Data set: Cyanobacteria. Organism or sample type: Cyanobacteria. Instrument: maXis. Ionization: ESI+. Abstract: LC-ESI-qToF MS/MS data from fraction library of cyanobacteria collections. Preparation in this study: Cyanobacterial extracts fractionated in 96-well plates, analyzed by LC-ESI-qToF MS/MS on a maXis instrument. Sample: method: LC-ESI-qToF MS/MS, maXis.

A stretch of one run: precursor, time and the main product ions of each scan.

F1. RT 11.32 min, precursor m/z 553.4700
| m/z | rel. int. |
|---|---|
| 497.2792 | 100 |
| 498.2808 | 30 |
| 550.6265 | 19 |
| 499.2861 | 12 |
| 551.6283 | 11 |
| 441.2120 | 5 |
| 551.3585 | 4 |
| 226.9528 | 4 |
| 551.3423 | 4 |
| 430.9089 | 3 |

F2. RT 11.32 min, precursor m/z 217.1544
| m/z | rel. int. |
|---|---|
| 173.1269 | 100 |
| 79.9514 | 86 |
| 175.1407 | 86 |
| 126.9754 | 83 |
| 203.0036 | 81 |
| 190.1559 | 80 |
| 120.0786 | 69 |
| 215.0913 | 68 |
| 160.0953 | 63 |
| 215.2542 | 59 |
| 215.1243 | 51 |
| 215.1535 | 44 |

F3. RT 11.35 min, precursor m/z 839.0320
| m/z | rel. int. |
|---|---|
| 226.9506 | 100 |
| 430.9090 | 45 |
| 702.8618 | 41 |
| 566.8863 | 37 |
| 362.9252 | 32 |
| 158.9612 | 20 |
| 634.8828 | 19 |
| 294.9328 | 19 |
| 770.8574 | 18 |
| 771.9537 | 13 |
| 498.9030 | 12 |
| 635.8732 | 11 |
| 567.8931 | 11 |
| 245.2117 | 10 |
| 703.8586 | 10 |
| 702.7928 | 10 |
| 507.8751 | 9 |
| 494.5714 | 9 |
| 294.9670 | 9 |
| 771.4779 | 9 |
| 837.4937 | 8 |
| 243.1565 | 8 |
| 295.9314 | 8 |
| 505.7832 | 8 |
| 375.8042 | 8 |
| 725.4644 | 8 |
| 226.9995 | 7 |
| 835.5977 | 7 |
| 836.5656 | 7 |
| 184.8432 | 7 |
| 227.9538 | 7 |
| 106.9492 | 7 |
| 378.9080 | 7 |
| 472.9261 | 7 |
| 492.3375 | 7 |
| 244.0136 | 6 |

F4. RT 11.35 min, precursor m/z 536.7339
| m/z | rel. int. |
|---|---|
| 400.8080 | 100 |
| 226.9545 | 98 |
| 533.8334 | 85 |
| 521.5925 | 84 |
| 234.1538 | 82 |
| 471.7826 | 82 |
| 492.5583 | 82 |
| 529.3060 | 82 |
| 371.1055 | 76 |
| 352.7894 | 74 |
| 361.2407 | 74 |
| 173.0510 | 73 |
| 285.3485 | 73 |
| 320.8608 | 73 |
| 534.8502 | 73 |
| 265.9536 | 71 |
| 312.0581 | 69 |
| 529.4067 | 69 |
| 534.3120 | 69 |
| 534.4362 | 69 |
| 304.9776 | 68 |
| 404.9095 | 68 |
| 461.2256 | 68 |
| 271.3151 | 66 |
| 533.3282 | 66 |
| 270.3138 | 63 |
| 295.3191 | 63 |
| 487.8138 | 63 |
| 200.9619 | 61 |
| 284.3284 | 61 |
| 313.3459 | 61 |
| 410.8083 | 61 |
| 458.9508 | 61 |
| 509.2301 | 61 |
| 284.2975 | 60 |
| 285.2679 | 60 |

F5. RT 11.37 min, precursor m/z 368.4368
| m/z | rel. int. |
|---|---|
| 282.3160 | 100 |
| 326.3413 | 55 |
| 283.3188 | 16 |
| 308.3310 | 13 |
| 327.3439 | 10 |
| 312.3231 | 7 |
| 298.3058 | 6 |
| 284.3223 | 5 |
| 328.3503 | 5 |
| 324.3239 | 5 |
| 309.3343 | 4 |
| 252.8786 | 4 |
| 268.2983 | 4 |
| 338.0575 | 3 |
| 320.8661 | 3 |
| 184.8877 | 3 |

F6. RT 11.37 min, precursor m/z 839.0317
| m/z | rel. int. |
|---|---|
| 226.9513 | 100 |
| 430.9203 | 40 |
| 566.8862 | 33 |
| 702.8645 | 30 |
| 362.9285 | 28 |
| 158.9634 | 18 |
| 294.9402 | 11 |
| 770.8424 | 11 |
| 635.8775 | 10 |
| 494.5608 | 10 |
| 634.8735 | 9 |
| 498.8964 | 9 |
| 64.9268 | 8 |
| 635.4670 | 7 |
| 803.6228 | 7 |
| 320.8640 | 7 |
| 227.9557 | 7 |
| 798.6443 | 7 |
| 346.2648 | 7 |
| 532.9515 | 6 |
| 558.5429 | 6 |
| 799.3305 | 6 |
| 329.2514 | 6 |
| 534.6801 | 6 |
| 177.1636 | 6 |
| 430.9597 | 6 |
| 446.9039 | 6 |
| 431.9227 | 6 |
| 773.4860 | 6 |
| 567.8213 | 6 |
| 771.8544 | 6 |
| 507.1311 | 6 |
| 604.7742 | 6 |
| 228.9643 | 6 |
| 567.8950 | 6 |
| 156.9913 | 5 |

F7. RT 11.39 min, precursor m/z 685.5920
| m/z | rel. int. |
|---|---|
| 683.4301 | 100 |
| 226.9503 | 72 |
| 362.9266 | 56 |
| 682.5943 | 53 |
| 430.9252 | 41 |
| 460.3933 | 41 |
| 158.9647 | 40 |
| 498.8992 | 37 |
| 447.8952 | 36 |
| 294.9362 | 35 |
| 170.0982 | 31 |
| 363.9422 | 29 |
| 378.8926 | 29 |
| 122.0951 | 26 |
| 666.4748 | 26 |
| 226.9996 | 25 |
| 290.1990 | 25 |
| 478.5420 | 25 |
| 132.9910 | 25 |
| 557.0440 | 25 |
| 265.9537 | 24 |
| 461.4093 | 24 |
| 566.8831 | 24 |
| 200.9507 | 23 |
| 364.2118 | 23 |
| 529.3474 | 22 |
| 352.9017 | 22 |
| 415.2120 | 22 |
| 431.9228 | 22 |
| 585.0040 | 22 |
| 663.4763 | 22 |
| 256.9680 | 21 |
| 263.1227 | 21 |
| 291.0809 | 21 |
| 362.2323 | 21 |
| 637.0029 | 21 |

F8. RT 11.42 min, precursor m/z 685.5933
| m/z | rel. int. |
|---|---|
| 683.4343 | 100 |
| 226.9503 | 95 |
| 461.4018 | 58 |
| 460.3947 | 52 |
| 682.4036 | 51 |
| 430.9184 | 49 |
| 447.8975 | 46 |
| 379.9098 | 40 |
| 294.9434 | 37 |
| 683.6577 | 37 |
| 156.9889 | 34 |
| 323.1784 | 34 |
| 362.9248 | 34 |
| 404.9339 | 32 |
| 310.2754 | 31 |
| 584.2874 | 30 |
| 655.3782 | 30 |
| 175.1514 | 29 |
| 367.2904 | 28 |
| 231.0648 | 27 |
| 601.3348 | 27 |
| 670.5785 | 26 |
| 144.1110 | 26 |
| 172.9779 | 26 |
| 122.0930 | 25 |
| 277.1040 | 25 |
| 401.9166 | 25 |
| 615.3999 | 25 |
| 616.7185 | 25 |
| 678.2103 | 25 |
| 129.9863 | 24 |
| 251.1235 | 24 |
| 252.8796 | 24 |
| 371.1749 | 24 |
| 437.2905 | 24 |
| 145.0874 | 24 |

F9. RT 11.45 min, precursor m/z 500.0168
| m/z | rel. int. |
|---|---|
| 226.9514 | 100 |
| 496.5721 | 48 |
| 362.9263 | 40 |
| 497.5735 | 38 |
| 158.9612 | 30 |
| 294.9352 | 12 |
| 184.8877 | 10 |
| 430.9124 | 9 |
| 232.1304 | 7 |
| 319.1310 | 7 |
| 495.5727 | 7 |
| 227.9530 | 7 |
| 333.1367 | 7 |
| 497.5254 | 7 |
| 296.8529 | 7 |
| 193.0063 | 6 |
| 362.9616 | 6 |
| 364.9228 | 6 |
| 228.9566 | 6 |
| 372.1796 | 6 |
| 459.3943 | 6 |
| 497.8079 | 6 |
| 290.3446 | 6 |
| 498.4356 | 5 |
| 159.1200 | 5 |
| 216.9243 | 5 |
| 271.3148 | 5 |
| 386.8463 | 5 |
| 191.1257 | 5 |
| 388.2055 | 5 |
| 457.3527 | 5 |
| 497.3309 | 5 |
| 102.9945 | 5 |
| 243.2838 | 5 |
| 303.2809 | 5 |
| 362.2322 | 5 |

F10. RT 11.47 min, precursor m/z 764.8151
| m/z | rel. int. |
|---|---|
| 500.3917 | 100 |
| 482.3775 | 83 |
| 226.9507 | 82 |
| 430.9120 | 71 |
| 566.8870 | 68 |
| 362.9253 | 49 |
| 501.4045 | 45 |
| 420.8892 | 36 |
| 158.9657 | 35 |
| 236.1491 | 35 |
| 498.9033 | 30 |
| 760.8682 | 29 |
| 674.5452 | 28 |
| 760.6147 | 26 |
| 363.9271 | 25 |
| 214.1115 | 25 |
| 746.2117 | 25 |
| 762.6012 | 24 |
| 446.8704 | 24 |
| 761.8625 | 24 |
| 761.6130 | 23 |
| 416.9897 | 23 |
| 490.9392 | 22 |
| 502.3955 | 22 |
| 633.0219 | 22 |
| 705.9615 | 21 |
| 726.3868 | 21 |
| 550.4796 | 21 |
| 599.1798 | 21 |
| 631.6280 | 21 |
| 292.9340 | 20 |
| 634.8700 | 20 |
| 640.4727 | 20 |
| 702.8455 | 20 |
| 704.5560 | 20 |
| 495.5661 | 20 |

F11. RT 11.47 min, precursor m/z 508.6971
| m/z | rel. int. |
|---|---|
| 284.8179 | 100 |
| 506.5636 | 73 |
| 359.8807 | 67 |
| 464.3162 | 65 |
| 506.5213 | 62 |
| 441.3004 | 60 |
| 474.2946 | 57 |
| 284.2909 | 56 |
| 306.8919 | 52 |
| 169.1911 | 51 |
| 505.3763 | 50 |
| 226.9532 | 49 |
| 443.7801 | 48 |
| 354.3722 | 47 |
| 439.1938 | 47 |
| 492.5629 | 47 |
| 438.2383 | 44 |
| 466.5483 | 44 |
| 469.3280 | 44 |
| 442.2892 | 43 |
| 439.1566 | 42 |
| 505.3143 | 41 |
| 507.0371 | 40 |
| 371.1653 | 34 |

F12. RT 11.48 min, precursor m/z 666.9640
| m/z | rel. int. |
|---|---|
| 226.9512 | 100 |
| 158.9646 | 41 |
| 663.5342 | 40 |
| 294.9422 | 36 |
| 362.9270 | 35 |
| 498.9054 | 32 |
| 363.9347 | 31 |
| 663.7490 | 28 |
| 229.0126 | 23 |
| 243.1753 | 21 |
| 301.7341 | 21 |
| 310.9836 | 20 |
| 238.8908 | 19 |
| 311.2950 | 19 |
| 190.7958 | 18 |
| 664.5582 | 18 |
| 256.9553 | 17 |
| 294.2090 | 17 |
| 430.9091 | 16 |
| 629.0133 | 16 |
| 160.9727 | 16 |
| 566.8807 | 16 |
| 268.9604 | 15 |
| 157.0811 | 15 |
| 133.0668 | 15 |
| 402.9382 | 15 |
| 459.9448 | 15 |
| 618.7606 | 15 |
| 369.2987 | 14 |
| 428.2627 | 14 |
| 255.0547 | 14 |
| 268.2918 | 14 |
| 600.9930 | 14 |
| 663.4891 | 14 |
| 663.4316 | 13 |
| 648.6924 | 12 |
